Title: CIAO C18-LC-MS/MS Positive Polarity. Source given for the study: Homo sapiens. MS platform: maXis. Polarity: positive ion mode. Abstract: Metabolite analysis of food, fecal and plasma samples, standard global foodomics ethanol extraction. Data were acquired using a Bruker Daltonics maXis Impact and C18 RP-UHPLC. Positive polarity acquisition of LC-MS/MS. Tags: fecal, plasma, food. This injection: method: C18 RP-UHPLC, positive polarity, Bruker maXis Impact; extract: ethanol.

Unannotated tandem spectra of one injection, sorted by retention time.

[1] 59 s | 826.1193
mz,intensity
188.072,35
189.077,4
205.098,13
209.080,5
431.074,2
540.046,2
622.029,100
623.031,12
644.011,4
747.010,2

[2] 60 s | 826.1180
mz,intensity
188.070,24
189.075,6
205.098,15
209.083,6
334.994,3
457.955,3
622.029,100
623.033,21
644.013,3

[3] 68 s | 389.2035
mz,intensity
146.094,14
387.263,5
389.205,100

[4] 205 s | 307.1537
mz,intensity
70.065,4
97.065,4
107.086,5
108.045,4
109.065,4
123.081,11
136.077,8
137.060,4
154.084,5
160.077,100
161.079,16
163.071,5
191.067,4
251.090,5
251.127,6
287.138,6
305.141,5
307.154,10

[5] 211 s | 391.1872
mz,intensity
136.077,14
145.075,4
159.091,4
177.060,4
196.078,4
221.091,4
237.102,5
245.127,7
248.106,4
255.116,4
273.124,47
274.126,9
291.136,15
292.134,4
305.172,4
333.167,9
389.244,5
391.187,100

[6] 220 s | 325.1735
mz,intensity
83.089,3
122.062,3
124.076,5
126.091,4
136.076,43
137.080,6
155.070,2
163.113,2
164.071,100
165.074,7
178.124,2
182.082,12
183.081,2
222.111,2
250.107,3
265.106,2
267.123,2
323.148,2

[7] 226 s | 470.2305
mz,intensity
135.044,8
155.118,12
157.018,6
179.108,6
201.106,6
209.082,12
219.089,14
220.095,13
222.110,6
223.095,6
236.128,7
239.120,6
253.142,11
267.121,11
281.136,7
340.121,8
453.207,15
470.231,100

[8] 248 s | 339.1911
mz,intensity
95.088,5
122.061,17
123.083,7
124.078,11
126.091,5
136.076,38
137.080,5
138.092,16
150.055,19
152.071,23
156.102,10
164.072,100
165.075,8
182.082,22
209.077,6
216.103,5
272.127,5
289.156,18

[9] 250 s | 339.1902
mz,intensity
122.062,3
126.092,2
136.077,34
137.079,5
138.091,3
147.115,2
150.058,3
152.071,3
164.043,5
164.071,100
165.074,8
182.082,22
209.079,4
249.110,2
289.151,3
323.122,4
337.162,2
337.199,3

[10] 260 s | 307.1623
mz,intensity
92.050,20
108.045,61
122.061,10
136.077,4
138.092,8
141.054,6
150.057,8
154.061,19
155.069,9
156.012,37
156.078,100
160.076,4
164.071,9
173.059,11
218.023,7
230.078,5
230.120,4
245.103,9

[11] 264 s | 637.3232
mz,intensity
180.103,5
197.078,2
209.080,2
267.119,2
323.147,2
329.157,3
343.166,38
344.173,100
345.179,22
346.175,2
381.189,2
469.257,20
470.256,6
471.264,3
512.240,14
513.243,4
635.317,2
637.321,37

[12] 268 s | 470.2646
mz,intensity
110.072,4
126.092,6
156.077,8
166.087,9
180.102,5
209.077,5
267.123,3
271.142,3
272.151,3
281.137,2
301.156,3
344.175,8
345.181,100
346.133,2
346.185,25
347.183,4
468.308,4
470.265,57
